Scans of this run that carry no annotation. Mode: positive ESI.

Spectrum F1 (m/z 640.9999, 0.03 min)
mz,intensity
125.988,16
317.996,16
353.940,17
411.699,16
411.969,17
517.999,23
525.772,18
539.996,19
572.675,16
582.007,19
602.018,100
603.020,17
622.020,31
637.973,15

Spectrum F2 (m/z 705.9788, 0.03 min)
mz,intensity
84.960,11
134.925,9
473.151,9
494.327,9
582.014,23
592.141,10
602.017,30
618.534,10
622.032,10
644.011,13
665.973,12
688.020,10
690.013,10
705.975,100

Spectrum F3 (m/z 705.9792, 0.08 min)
mz,intensity
84.962,13
102.973,9
459.763,11
517.999,13
582.009,21
583.005,10
602.022,66
622.028,13
637.973,13
644.007,24
645.008,25
685.969,15
704.017,11
705.977,100

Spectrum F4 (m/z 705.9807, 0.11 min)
mz,intensity
86.914,14
455.803,9
478.755,13
480.013,10
482.879,13
517.996,11
526.401,10
550.985,11
573.190,10
582.021,12
602.023,75
604.038,12
644.007,16
705.981,100

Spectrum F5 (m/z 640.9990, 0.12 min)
mz,intensity
125.990,19
270.013,13
346.905,12
424.795,15
462.975,16
479.983,14
484.033,15
518.004,13
538.007,14
539.997,16
582.018,15
602.026,100
603.015,14
617.950,14

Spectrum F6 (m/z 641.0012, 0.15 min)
mz,intensity
123.999,28
125.990,21
252.935,27
254.950,25
294.024,28
309.953,22
373.972,25
458.332,23
502.677,20
519.015,22
540.008,25
582.021,40
602.020,100
622.026,21

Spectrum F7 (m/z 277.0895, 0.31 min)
mz,intensity
84.043,8
91.060,8
112.111,10
130.053,16
135.124,8
143.019,7
146.103,8
149.021,11
158.099,8
164.066,8
165.012,10
171.005,11
211.064,8
277.088,100

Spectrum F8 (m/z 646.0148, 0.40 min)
mz,intensity
227.025,9
279.039,10
309.023,10
355.426,10
360.904,9
391.017,11
409.978,10
425.381,10
452.274,9
456.839,12
481.993,10
537.682,10
539.916,11
644.010,100

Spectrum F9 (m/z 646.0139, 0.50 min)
mz,intensity
127.038,10
264.071,7
310.892,7
330.038,7
352.953,7
365.067,6
404.942,6
423.272,6
507.816,6
508.282,7
561.088,6
622.036,7
630.482,7
644.008,100

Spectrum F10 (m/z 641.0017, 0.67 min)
mz,intensity
170.995,17
283.983,16
331.216,20
431.529,22
468.019,19
481.430,20
481.556,16
488.589,17
515.921,18
525.817,16
602.020,100
603.025,37
622.021,20
637.963,16

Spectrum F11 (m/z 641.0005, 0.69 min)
mz,intensity
158.974,35
248.049,46
249.017,41
303.044,37
328.007,41
339.393,35
357.968,44
438.912,37
480.880,39
518.001,53
524.751,37
542.005,55
602.018,100
603.016,71

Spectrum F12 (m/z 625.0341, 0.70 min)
mz,intensity
331.953,2
393.970,4
413.975,3
415.971,2
455.985,3
475.992,3
477.989,7
540.005,13
541.009,4
558.016,5
622.028,100
623.031,30

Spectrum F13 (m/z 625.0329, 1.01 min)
mz,intensity
331.955,3
351.961,2
393.967,5
413.974,3
415.973,2
455.985,4
475.993,4
477.988,7
540.006,16
541.005,4
558.014,6
622.028,100
623.031,33

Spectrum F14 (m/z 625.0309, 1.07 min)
mz,intensity
289.943,2
331.953,3
393.968,5
413.977,2
415.974,2
455.987,3
475.992,3
477.988,5
540.006,13
541.006,4
558.014,4
622.028,100
623.031,32

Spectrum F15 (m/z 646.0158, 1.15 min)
mz,intensity
137.983,7
152.060,8
342.053,9
353.270,7
370.971,7
374.972,6
397.364,7
454.158,7
467.989,9
477.842,7
479.844,7
491.203,8
534.929,8
644.009,100

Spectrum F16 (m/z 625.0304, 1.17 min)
mz,intensity
331.952,3
351.958,2
393.970,5
415.974,2
455.986,3
475.993,4
477.988,7
540.004,15
541.008,5
558.015,5
622.029,100
623.031,39

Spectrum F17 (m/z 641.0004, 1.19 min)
mz,intensity
208.834,25
313.935,20
336.254,24
387.467,22
402.792,22
415.986,21
428.824,31
432.893,27
435.985,20
458.324,20
483.867,25
582.027,31
602.021,100
603.035,29

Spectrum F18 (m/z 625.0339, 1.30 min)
mz,intensity
289.942,3
331.953,3
351.959,2
393.968,5
413.975,3
415.972,3
455.987,4
475.991,4
477.989,6
540.005,15
541.009,4
558.015,6
622.028,100
623.031,33

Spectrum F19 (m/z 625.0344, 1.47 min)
mz,intensity
331.952,2
393.971,4
413.975,3
415.971,3
455.986,3
475.992,4
477.987,6
540.005,14
541.008,3
558.015,5
622.029,100
623.031,33

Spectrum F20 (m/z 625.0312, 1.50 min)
mz,intensity
331.952,2
351.958,2
393.971,4
413.977,2
415.971,2
455.986,3
475.993,3
477.989,7
540.005,14
541.007,4
558.015,4
622.028,100
623.031,35

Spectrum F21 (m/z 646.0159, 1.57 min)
mz,intensity
173.100,9
296.949,7
334.870,8
339.924,10
358.924,10
414.884,8
424.853,8
440.914,8
520.493,10
530.762,10
602.061,9
622.025,8
644.009,100
646.020,11

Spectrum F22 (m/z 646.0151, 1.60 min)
mz,intensity
241.940,8
277.911,7
309.950,8
382.214,6
418.948,7
423.199,7
467.534,8
473.935,7
527.027,8
534.111,8
538.942,7
574.195,8
644.010,100
646.014,15

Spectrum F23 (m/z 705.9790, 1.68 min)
mz,intensity
84.959,10
85.962,10
409.311,10
432.211,11
451.526,10
516.961,10
517.999,12
602.024,60
644.000,26
677.992,14
685.978,26
688.003,11
690.001,11
705.981,100

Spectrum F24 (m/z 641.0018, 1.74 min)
mz,intensity
162.004,14
200.001,15
207.020,15
270.180,16
331.218,14
348.775,16
376.961,16
449.067,14
450.796,15
513.802,17
540.004,14
600.730,20
602.019,100
620.429,15

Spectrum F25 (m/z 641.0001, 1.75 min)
mz,intensity
125.993,14
162.067,11
212.998,12
288.987,12
355.899,11
423.465,12
433.808,12
539.997,12
578.634,15
582.011,15
602.022,100
603.035,13
637.962,12
638.973,12

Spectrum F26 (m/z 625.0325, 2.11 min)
mz,intensity
289.943,2
331.953,3
393.971,4
413.977,2
455.986,3
475.994,3
477.987,7
540.005,14
541.008,5
558.016,5
622.029,100
623.031,35

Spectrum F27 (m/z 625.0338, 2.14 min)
mz,intensity
287.946,2
289.943,2
331.954,2
393.969,6
413.975,3
415.974,2
455.987,3
475.994,3
477.990,7
540.005,15
541.006,5
558.015,5
622.029,100
623.031,33

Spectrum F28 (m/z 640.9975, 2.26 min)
mz,intensity
316.823,14
369.804,13
392.871,13
415.974,14
418.890,15
455.992,13
474.878,14
480.061,14
538.872,13
540.001,13
582.018,19
602.021,100
603.013,17
622.021,19

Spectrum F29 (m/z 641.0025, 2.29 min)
mz,intensity
168.005,14
178.974,15
251.076,14
351.964,15
371.971,16
393.974,16
436.853,16
483.858,15
505.118,15
562.017,23
582.013,15
602.021,100
603.027,30
638.972,16

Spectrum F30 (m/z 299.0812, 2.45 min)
mz,intensity
96.998,8
115.054,9
119.035,21
129.100,9
135.031,9
136.062,100
136.094,8
137.063,16
152.054,16
161.099,10
164.947,7
176.139,7
217.951,7
232.082,8

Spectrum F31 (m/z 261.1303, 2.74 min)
mz,intensity
84.079,12
87.031,11
126.057,11
130.089,14
132.097,16
133.077,11
159.991,10
160.976,11
173.013,13
192.040,10
199.102,14
203.936,12
242.132,18
261.131,100

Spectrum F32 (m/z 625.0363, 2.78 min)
mz,intensity
331.954,3
393.969,4
413.977,2
415.973,2
455.989,4
475.993,5
477.987,7
540.004,18
541.009,4
558.016,6
622.028,100
623.031,38

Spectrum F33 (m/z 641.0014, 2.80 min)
mz,intensity
293.125,19
306.133,14
308.995,14
309.960,18
478.012,15
537.999,24
562.012,19
582.017,28
583.017,27
602.024,100
617.979,17
622.030,20
637.950,14
637.993,15

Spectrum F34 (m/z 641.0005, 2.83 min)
mz,intensity
108.002,14
130.082,14
156.895,14
191.019,14
298.102,14
391.997,16
436.014,18
474.849,15
477.983,14
485.483,15
549.969,17
562.017,30
602.022,100
622.028,18

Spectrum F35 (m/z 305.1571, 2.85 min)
mz,intensity
84.957,14
95.086,13
101.949,16
110.975,18
112.992,15
125.988,14
157.100,15
169.933,21
181.092,14
196.984,12
201.028,15
247.010,16
296.053,13
305.159,100

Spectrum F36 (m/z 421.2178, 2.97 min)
mz,intensity
84.081,11
131.002,11
144.096,11
173.021,14
173.128,14
196.125,11
284.948,14
296.918,13
308.977,11
313.200,12
345.718,12
355.201,11
403.210,23
421.216,100

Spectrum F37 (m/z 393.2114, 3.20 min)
mz,intensity
89.062,9
130.066,7
130.091,8
139.003,12
173.105,7
207.057,7
216.087,23
225.022,8
241.095,10
247.928,9
322.764,7
330.005,8
333.955,7
393.207,100

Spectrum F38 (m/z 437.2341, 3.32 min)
mz,intensity
84.081,8
130.057,7
156.077,8
157.105,7
165.958,7
167.082,9
172.096,12
180.013,9
248.973,7
282.928,7
305.878,7
387.283,8
397.975,8
437.235,100

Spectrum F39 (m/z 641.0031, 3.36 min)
mz,intensity
120.046,14
238.047,12
311.004,13
358.013,12
406.231,13
482.717,13
498.153,12
537.994,21
540.000,13
602.021,100
603.015,12
619.969,14
622.026,12
637.967,13

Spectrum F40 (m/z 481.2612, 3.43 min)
mz,intensity
87.045,12
102.055,15
137.067,16
169.105,15
172.094,19
175.085,14
219.977,13
227.972,12
307.905,14
379.168,15
389.245,13
401.225,18
415.203,13
481.259,100

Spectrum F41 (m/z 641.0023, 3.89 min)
mz,intensity
115.088,24
141.067,19
175.112,18
184.973,18
231.117,20
350.120,20
385.876,21
414.957,23
455.980,22
533.068,18
539.999,29
602.021,100
603.031,30
622.019,30

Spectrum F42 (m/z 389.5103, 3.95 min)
mz,intensity
120.081,13
124.073,6
136.107,9
147.013,7
148.046,6
149.018,6
180.101,100
181.106,16
183.122,6
204.974,6
212.073,7
274.936,6
327.964,8
343.275,6

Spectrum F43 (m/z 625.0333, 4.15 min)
mz,intensity
269.937,2
331.952,3
351.961,2
393.970,4
415.972,3
455.986,5
475.993,3
477.988,8
540.004,15
541.008,5
558.015,6
622.029,100
623.031,41

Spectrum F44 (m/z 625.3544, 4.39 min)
mz,intensity
331.955,3
393.970,5
415.973,2
455.987,4
468.250,4
475.991,4
477.989,8
540.005,14
541.007,5
558.014,4
559.019,2
593.330,2
622.028,100
623.030,37

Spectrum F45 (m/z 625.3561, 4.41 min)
mz,intensity
331.953,3
393.967,3
415.971,2
455.986,4
468.248,3
475.991,5
477.987,6
540.003,13
541.005,5
558.017,5
559.018,2
593.330,2
622.028,100
623.030,30

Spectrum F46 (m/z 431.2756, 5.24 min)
mz,intensity
81.069,10
108.004,10
109.104,12
134.106,14
199.149,11
237.008,12
237.167,10
250.028,11
261.104,11
299.101,11
325.036,11
355.265,24
356.255,12
431.275,100

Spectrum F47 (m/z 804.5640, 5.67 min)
mz,intensity
161.131,8
355.265,7
356.261,5
357.276,65
358.283,11
413.266,44
414.270,14
415.281,100
416.283,18
431.243,9
449.259,32
450.257,11
619.914,6
787.512,11

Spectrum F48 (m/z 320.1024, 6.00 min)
mz,intensity
84.959,15
97.971,13
98.973,13
107.054,13
122.063,12
134.092,12
160.986,13
176.143,72
177.144,25
199.234,12
251.119,16
252.114,100
253.119,33
254.114,32

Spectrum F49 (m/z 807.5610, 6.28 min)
mz,intensity
357.272,7
358.276,2
415.275,100
416.279,27
417.283,3
433.285,11
434.288,4

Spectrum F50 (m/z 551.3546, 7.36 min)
mz,intensity
97.997,5
145.107,6
156.949,6
164.917,5
184.073,8
199.102,5
265.178,6
270.069,5
284.144,5
294.082,5
301.146,5
345.035,5
549.740,6
551.353,100

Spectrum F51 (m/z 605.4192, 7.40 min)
mz,intensity
95.084,9
162.105,8
162.138,11
216.925,7
267.914,7
292.251,8
423.158,8
424.148,7
487.807,8
506.263,7
566.314,10
576.918,7
602.032,9
605.421,100

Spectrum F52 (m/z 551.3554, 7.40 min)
mz,intensity
115.964,18
140.079,15
153.089,15
156.988,16
171.066,14
172.096,15
207.911,16
250.884,14
262.981,15
303.065,21
303.848,14
338.130,14
450.779,14
551.353,100

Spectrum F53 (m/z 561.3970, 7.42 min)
mz,intensity
82.942,7
121.061,7
200.147,7
256.076,7
267.732,8
301.118,10
371.220,9
415.840,8
416.936,9
455.103,9
475.143,9
477.123,8
479.313,7
561.395,100

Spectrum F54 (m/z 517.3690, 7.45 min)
mz,intensity
125.030,9
127.008,10
128.002,7
156.950,8
172.095,8
176.993,9
184.090,8
300.837,9
334.168,8
350.198,8
370.084,9
397.269,7
443.921,8
517.369,100

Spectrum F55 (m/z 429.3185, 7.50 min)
mz,intensity
101.059,10
141.102,10
184.919,9
201.123,9
205.954,10
227.117,11
256.066,9
285.226,10
320.977,9
338.149,9
345.241,10
388.188,9
423.182,10
429.316,100

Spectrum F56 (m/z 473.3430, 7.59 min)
mz,intensity
101.061,13
112.959,11
170.984,11
187.121,12
192.970,12
201.114,18
215.092,12
233.186,12
261.082,11
279.219,11
307.222,13
324.972,12
335.299,11
473.343,100

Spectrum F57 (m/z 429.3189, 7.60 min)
mz,intensity
159.082,6
165.086,12
172.940,6
174.098,7
179.107,7
190.797,6
226.088,7
236.220,7
239.084,6
274.861,6
311.290,10
333.943,6
413.271,6
429.317,100

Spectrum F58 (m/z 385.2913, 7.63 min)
mz,intensity
138.107,8
172.103,7
173.102,8
239.131,8
271.112,10
276.058,7
279.142,8
298.191,8
324.325,13
329.197,7
330.027,7
360.248,7
383.315,7
385.291,100

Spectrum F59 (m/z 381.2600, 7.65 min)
mz,intensity
95.007,15
97.993,14
164.930,11
166.876,12
168.000,15
184.136,12
190.061,14
197.852,17
198.093,12
235.017,12
247.936,14
267.218,13
291.164,12
381.260,100

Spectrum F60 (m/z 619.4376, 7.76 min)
mz,intensity
269.937,9
289.943,12
331.955,16
393.970,17
413.977,13
415.971,19
455.987,25
457.984,8
475.995,25
477.988,41
540.005,100
541.010,10
558.015,29
619.436,38

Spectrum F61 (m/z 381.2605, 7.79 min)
mz,intensity
103.066,7
124.939,8
132.987,7
137.076,7
145.100,8
164.922,7
181.124,7
191.022,7
255.122,9
282.156,7
301.223,9
343.238,8
363.321,9
381.261,100

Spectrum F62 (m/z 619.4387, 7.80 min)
mz,intensity
269.939,8
289.942,12
331.954,12
351.962,7
393.971,26
413.977,12
415.971,18
455.986,17
475.992,22
477.988,54
540.006,100
541.004,11
558.016,28
619.438,10

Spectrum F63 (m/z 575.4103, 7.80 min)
mz,intensity
119.083,3
156.945,3
172.101,4
186.124,3
186.977,3
223.076,3
231.970,3
263.029,4
333.144,3
337.177,3
361.747,4
389.167,4
499.966,4
575.411,100

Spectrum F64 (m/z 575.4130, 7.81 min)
mz,intensity
128.983,4
207.979,5
217.883,4
284.013,5
289.095,5
299.920,5
324.016,6
350.939,5
368.139,4
393.216,5
462.979,4
495.756,5
555.386,4
575.410,100

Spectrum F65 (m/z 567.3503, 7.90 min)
mz,intensity
133.088,24
164.924,13
184.979,10
203.173,9
213.075,9
297.038,10
343.216,9
362.924,8
372.228,8
415.390,8
455.171,8
531.282,12
531.310,10
567.352,100

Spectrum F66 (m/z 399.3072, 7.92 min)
mz,intensity
115.961,13
119.959,8
172.091,6
175.148,7
199.116,7
201.132,9
245.157,6
272.931,9
288.228,8
289.978,9
313.942,6
365.242,6
380.308,6
399.306,100

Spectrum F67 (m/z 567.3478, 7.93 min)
mz,intensity
128.958,10
195.052,10
231.029,9
240.101,11
257.844,11
281.102,9
312.173,10
322.970,9
349.317,9
469.328,19
470.323,10
491.308,21
495.311,10
567.350,100

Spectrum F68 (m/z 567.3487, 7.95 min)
mz,intensity
107.975,6
147.066,4
222.882,4
255.204,5
267.108,4
319.259,4
346.791,4
405.170,4
410.220,5
441.198,6
469.324,11
495.290,9
534.332,4
567.351,100

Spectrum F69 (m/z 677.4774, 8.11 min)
mz,intensity
107.969,10
129.055,15
164.935,13
185.025,12
274.834,10
311.250,9
326.964,10
357.104,12
459.304,9
485.816,9
513.766,10
538.965,10
648.806,10
677.482,100

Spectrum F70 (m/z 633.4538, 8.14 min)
mz,intensity
112.963,6
129.066,5
129.107,5
164.917,6
166.910,5
186.021,5
213.080,5
254.091,5
277.938,5
343.222,6
376.329,5
430.246,5
519.156,6
633.454,100

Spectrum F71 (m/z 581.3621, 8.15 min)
mz,intensity
80.950,9
128.955,13
129.055,9
135.008,10
177.053,10
184.072,15
194.012,11
236.834,9
283.123,8
308.670,9
330.208,10
461.155,9
510.320,9
581.364,100

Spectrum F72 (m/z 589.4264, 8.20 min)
mz,intensity
199.992,10
218.053,10
251.231,10
255.116,13
287.097,10
294.945,13
329.948,12
337.261,16
341.242,10
404.202,10
411.366,12
473.334,11
558.029,10
589.425,100

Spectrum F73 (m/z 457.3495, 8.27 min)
mz,intensity
132.981,6
133.031,5
139.111,7
164.927,6
165.097,5
171.115,5
172.099,6
173.094,5
174.978,5
187.113,5
257.187,5
327.227,8
455.192,11
457.348,100

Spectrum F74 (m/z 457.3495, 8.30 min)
mz,intensity
121.100,7
180.878,7
182.054,12
182.072,7
200.865,7
242.101,7
261.088,7
356.927,7
369.155,7
399.285,7
417.155,12
450.517,7
455.180,19
457.347,100

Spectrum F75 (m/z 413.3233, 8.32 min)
mz,intensity
93.073,11
111.084,6
127.953,5
149.092,6
172.094,6
176.026,5
190.105,5
226.055,5
242.172,7
290.964,6
292.900,7
356.218,5
411.232,9
413.323,100

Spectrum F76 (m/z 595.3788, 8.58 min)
mz,intensity
81.071,7
89.057,7
136.080,6
151.093,6
159.117,6
184.981,6
211.093,8
227.879,5
247.176,7
263.110,7
372.056,6
397.741,6
469.240,8
595.381,100

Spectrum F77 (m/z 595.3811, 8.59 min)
mz,intensity
146.938,6
184.892,11
198.861,6
215.133,6
290.876,6
297.128,6
298.091,6
307.107,8
310.318,8
317.213,6
324.195,6
457.248,6
469.240,8
595.379,100

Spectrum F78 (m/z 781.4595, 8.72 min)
mz,intensity
208.893,1
223.056,2
268.178,1
292.122,1
299.054,2
317.171,2
326.817,1
344.773,1
447.273,1
455.215,3
503.385,2
641.451,1
709.370,1
781.460,100

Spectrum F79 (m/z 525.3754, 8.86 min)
mz,intensity
162.065,8
171.071,8
175.055,10
184.889,12
203.043,8
219.006,8
221.103,9
227.190,7
268.106,8
298.157,9
302.975,11
400.995,10
523.599,7
525.375,100

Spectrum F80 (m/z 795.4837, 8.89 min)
mz,intensity
109.098,6
162.022,8
201.090,7
273.126,6
300.799,5
309.159,5
342.771,4
343.216,4
375.122,5
431.270,6
478.743,5
628.971,4
793.567,7
795.483,100

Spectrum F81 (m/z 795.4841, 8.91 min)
mz,intensity
140.900,4
184.893,5
196.022,5
254.096,4
255.211,5
256.037,4
284.825,6
287.876,6
301.296,4
368.265,5
435.248,4
446.723,4
793.574,6
795.483,100

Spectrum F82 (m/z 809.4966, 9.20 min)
mz,intensity
87.043,8
154.091,8
180.880,6
184.071,11
185.040,6
203.065,7
228.999,8
240.852,6
341.266,6
347.805,8
369.799,8
396.183,8
471.737,6
809.496,100

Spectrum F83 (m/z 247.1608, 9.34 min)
mz,intensity
83.060,5
87.045,5
107.061,22
108.064,6
109.052,5
119.060,4
124.084,100
125.086,9
146.080,5
148.084,37
162.113,5
162.928,5
165.112,8
201.112,6

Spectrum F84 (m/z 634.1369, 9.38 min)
mz,intensity
139.113,26
140.109,21
149.047,24
220.109,22
223.058,32
225.086,26
226.060,32
268.994,20
299.060,32
331.091,20
341.033,32
355.079,21
573.379,19
634.134,100

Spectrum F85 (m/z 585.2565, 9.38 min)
mz,intensity
81.070,7
211.086,6
227.112,12
228.120,10
239.121,10
271.101,7
286.123,14
287.128,11
297.122,8
299.135,100
300.138,28
301.137,14
318.135,7
558.004,16

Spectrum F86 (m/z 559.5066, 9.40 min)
mz,intensity
124.087,3
126.049,3
166.055,3
184.886,3
199.062,3
220.089,3
254.058,3
347.122,3
349.984,3
405.692,3
476.198,4
557.300,4
557.459,3
559.509,100

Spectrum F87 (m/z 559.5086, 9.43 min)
mz,intensity
107.081,11
129.071,10
177.090,12
198.012,9
232.073,9
264.834,9
273.040,9
277.119,10
284.814,9
336.008,9
342.773,10
379.159,11
557.230,10
559.506,100

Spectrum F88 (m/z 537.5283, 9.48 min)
mz,intensity
176.067,8
191.868,10
242.848,10
281.292,27
282.276,100
283.285,13
284.279,9
298.068,9
299.302,21
300.306,12
301.066,9
310.305,8
363.171,10
480.101,10

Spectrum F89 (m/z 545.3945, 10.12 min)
mz,intensity
143.022,8
184.888,13
185.115,61
193.014,12
246.902,8
265.082,64
266.084,14
267.095,8
305.140,11
306.148,8
405.236,78
406.243,24
475.998,13
545.394,100

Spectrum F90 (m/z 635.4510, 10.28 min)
mz,intensity
147.078,9
161.024,10
165.086,9
184.888,12
190.899,8
191.078,9
239.175,8
245.096,8
281.114,9
327.782,8
383.250,10
623.337,8
633.429,13
635.451,100

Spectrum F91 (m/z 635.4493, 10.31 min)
mz,intensity
128.077,5
168.891,5
187.062,4
204.062,5
241.082,6
268.110,5
276.000,5
286.149,5
391.058,5
494.497,5
495.302,5
509.303,5
510.319,6
635.448,100

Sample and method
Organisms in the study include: Homo sapiens, Rattus norvegicus
Acquired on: maXis
Preparation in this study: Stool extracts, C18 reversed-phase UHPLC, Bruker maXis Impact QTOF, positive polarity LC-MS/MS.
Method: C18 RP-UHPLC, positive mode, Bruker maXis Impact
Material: stool
Project: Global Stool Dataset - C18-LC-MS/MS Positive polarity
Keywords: Stool
Accession: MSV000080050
